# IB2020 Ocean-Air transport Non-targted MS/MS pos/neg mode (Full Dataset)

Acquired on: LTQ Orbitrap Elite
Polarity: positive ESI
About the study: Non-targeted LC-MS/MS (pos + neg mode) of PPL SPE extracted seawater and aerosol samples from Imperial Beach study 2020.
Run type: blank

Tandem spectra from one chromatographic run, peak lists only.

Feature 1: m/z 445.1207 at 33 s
m/z 50.9613: 30
m/z 64.9805: 33
m/z 77.9847: 35
m/z 85.0890: 36
m/z 90.9762: 999
m/z 99.9617: 43
m/z 158.9636: 548
m/z 172.9567: 109
m/z 172.9790: 101
m/z 218.8947: 71
m/z 226.9504: 92
m/z 240.9018: 241
m/z 240.9667: 78
m/z 262.8841: 125
m/z 307.8570: 40
m/z 320.1772: 41
m/z 410.3385: 38
m/z 413.3333: 41
m/z 421.4734: 41

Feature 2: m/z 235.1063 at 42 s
m/z 111.0532: 197
m/z 113.9637: 20
m/z 131.9741: 36
m/z 151.0386: 498
m/z 207.0323: 18
m/z 207.0544: 17
m/z 211.9004: 17
m/z 224.9279: 13
m/z 229.9269: 36
m/z 235.1057: 999

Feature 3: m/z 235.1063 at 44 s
m/z 111.0534: 177
m/z 113.9634: 78
m/z 131.9742: 96
m/z 151.0388: 458
m/z 207.0308: 11
m/z 211.9308: 23
m/z 229.9267: 32
m/z 235.1060: 999

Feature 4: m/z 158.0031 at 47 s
m/z 97.0072: 181
m/z 106.9916: 173
m/z 125.0022: 999
m/z 130.0084: 21
m/z 143.0135: 30
m/z 148.0188: 41
m/z 158.0029: 74

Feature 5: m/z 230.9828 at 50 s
m/z 52.0699: 213
m/z 59.0740: 227
m/z 75.9864: 223
m/z 77.8753: 216
m/z 77.8842: 229
m/z 102.9697: 239
m/z 105.0066: 209
m/z 120.9806: 456
m/z 138.8329: 255
m/z 140.9065: 235
m/z 156.8821: 226
m/z 159.0003: 221
m/z 183.9232: 348
m/z 191.8687: 275
m/z 192.9099: 523
m/z 210.9207: 999
m/z 221.8419: 234

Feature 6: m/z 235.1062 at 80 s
m/z 111.0534: 157
m/z 113.9633: 32
m/z 131.9742: 34
m/z 151.0387: 468
m/z 207.0540: 12
m/z 211.9295: 11
m/z 229.9265: 24
m/z 235.1057: 999

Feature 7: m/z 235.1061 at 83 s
m/z 111.0532: 158
m/z 113.9634: 30
m/z 131.9743: 36
m/z 151.0386: 468
m/z 229.9276: 16
m/z 235.1056: 999

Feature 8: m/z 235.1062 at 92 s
m/z 111.0532: 138
m/z 113.9636: 17
m/z 131.9742: 29
m/z 151.0386: 455
m/z 207.0320: 11
m/z 207.0545: 12
m/z 211.9304: 11
m/z 229.9278: 27
m/z 235.1056: 999

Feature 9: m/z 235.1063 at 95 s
m/z 111.0533: 179
m/z 113.9630: 23
m/z 131.9739: 47
m/z 151.0387: 479
m/z 217.8125: 10
m/z 229.9273: 22
m/z 235.1057: 999

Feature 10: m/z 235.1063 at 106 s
m/z 111.0533: 160
m/z 113.9636: 20
m/z 131.9738: 31
m/z 148.9899: 12
m/z 151.0388: 468
m/z 207.0316: 15
m/z 207.0533: 11
m/z 229.9280: 16
m/z 235.1059: 999

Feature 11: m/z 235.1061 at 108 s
m/z 111.0533: 169
m/z 113.9637: 18
m/z 131.9740: 30
m/z 151.0388: 480
m/z 205.0167: 10
m/z 207.0308: 21
m/z 207.0528: 12
m/z 229.9285: 21
m/z 235.1060: 999

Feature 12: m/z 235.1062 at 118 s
m/z 111.0532: 173
m/z 113.9632: 19
m/z 131.9741: 33
m/z 151.0386: 487
m/z 207.0304: 11
m/z 229.9271: 18
m/z 235.1056: 999

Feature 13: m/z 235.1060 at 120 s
m/z 111.0533: 173
m/z 113.9635: 17
m/z 131.9743: 27
m/z 151.0386: 470
m/z 207.0312: 13
m/z 207.0534: 12
m/z 229.9280: 15
m/z 235.1056: 999

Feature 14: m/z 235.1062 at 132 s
m/z 111.0532: 175
m/z 113.9636: 13
m/z 131.9738: 27
m/z 151.0387: 472
m/z 207.0527: 14
m/z 229.9266: 19
m/z 235.1057: 999

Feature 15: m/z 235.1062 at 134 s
m/z 111.0533: 174
m/z 113.9633: 21
m/z 131.9736: 31
m/z 151.0386: 468
m/z 229.9259: 29
m/z 235.1057: 999

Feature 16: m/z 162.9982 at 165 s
m/z 116.9658: 190
m/z 139.9819: 999

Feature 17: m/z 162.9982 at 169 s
m/z 116.9659: 159
m/z 139.9820: 999

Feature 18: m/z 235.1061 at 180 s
m/z 111.0533: 161
m/z 113.9636: 15
m/z 131.9741: 23
m/z 151.0387: 472
m/z 207.0541: 16
m/z 229.9280: 25
m/z 235.1059: 999

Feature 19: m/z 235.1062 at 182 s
m/z 111.0533: 173
m/z 131.9739: 22
m/z 151.0388: 495
m/z 207.0541: 15
m/z 229.9279: 19
m/z 235.1059: 999

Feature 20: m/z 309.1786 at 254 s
m/z 105.0332: 8
m/z 185.1360: 270
m/z 186.1394: 333
m/z 187.1416: 345
m/z 277.1522: 13
m/z 309.1782: 999

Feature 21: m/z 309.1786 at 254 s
m/z 185.1360: 276
m/z 186.1395: 308
m/z 187.1416: 334
m/z 277.1518: 13
m/z 309.1783: 999

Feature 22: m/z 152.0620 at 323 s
m/z 103.0538: 13
m/z 104.0574: 7
m/z 127.0547: 9
m/z 128.0576: 6
m/z 145.0645: 21
m/z 146.0679: 13
m/z 152.0618: 999

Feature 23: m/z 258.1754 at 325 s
m/z 65.9392: 30
m/z 67.9418: 26
m/z 73.9464: 27
m/z 77.8932: 27
m/z 101.0592: 28
m/z 129.0544: 44
m/z 147.0654: 30
m/z 164.1793: 29
m/z 167.0850: 354
m/z 168.0885: 721
m/z 169.0919: 999
m/z 173.0651: 24
m/z 203.0225: 49
m/z 203.0563: 31
m/z 221.0343: 51

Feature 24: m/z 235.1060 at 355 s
m/z 63.9373: 10
m/z 66.9583: 10
m/z 82.0858: 11
m/z 102.9422: 9
m/z 111.0533: 145
m/z 141.1190: 10
m/z 146.0945: 12
m/z 151.0387: 462
m/z 207.0505: 15
m/z 210.9500: 11
m/z 220.9426: 11
m/z 235.1054: 999

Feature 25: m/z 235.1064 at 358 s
m/z 56.9745: 11
m/z 58.9296: 12
m/z 59.0800: 11
m/z 73.0989: 11
m/z 88.1201: 10
m/z 111.0533: 160
m/z 119.0515: 12
m/z 120.1328: 11
m/z 151.0388: 453
m/z 207.0526: 18
m/z 217.1190: 11
m/z 217.1575: 12
m/z 222.0614: 11
m/z 235.1065: 999

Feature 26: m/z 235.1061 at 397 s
m/z 72.9965: 12
m/z 82.8897: 12
m/z 87.0714: 12
m/z 108.0154: 12
m/z 111.0533: 165
m/z 149.1945: 11
m/z 151.0388: 484
m/z 178.9094: 14
m/z 207.0306: 22
m/z 217.1230: 14
m/z 229.9286: 23
m/z 235.1061: 999

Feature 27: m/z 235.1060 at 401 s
m/z 53.9696: 13
m/z 59.8901: 12
m/z 76.0708: 11
m/z 84.0975: 11
m/z 104.9624: 14
m/z 111.0532: 194
m/z 131.9733: 15
m/z 136.0686: 12
m/z 147.1398: 13
m/z 151.0385: 487
m/z 152.8437: 14
m/z 171.9314: 12
m/z 186.7745: 14
m/z 196.0128: 12
m/z 229.9262: 13
m/z 235.1059: 999

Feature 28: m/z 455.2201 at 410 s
m/z 60.0723: 40
m/z 73.0505: 40
m/z 76.9578: 45
m/z 160.8068: 72
m/z 211.0939: 247
m/z 245.1389: 90
m/z 267.1195: 263
m/z 329.7055: 43
m/z 455.2238: 999

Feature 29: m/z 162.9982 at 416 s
m/z 116.9658: 134
m/z 139.9818: 999

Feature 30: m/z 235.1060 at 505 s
m/z 63.9442: 13
m/z 70.8880: 14
m/z 86.9571: 16
m/z 102.0847: 14
m/z 111.0534: 177
m/z 151.0388: 469
m/z 170.0423: 18
m/z 196.0105: 16
m/z 207.0527: 32
m/z 235.1060: 999
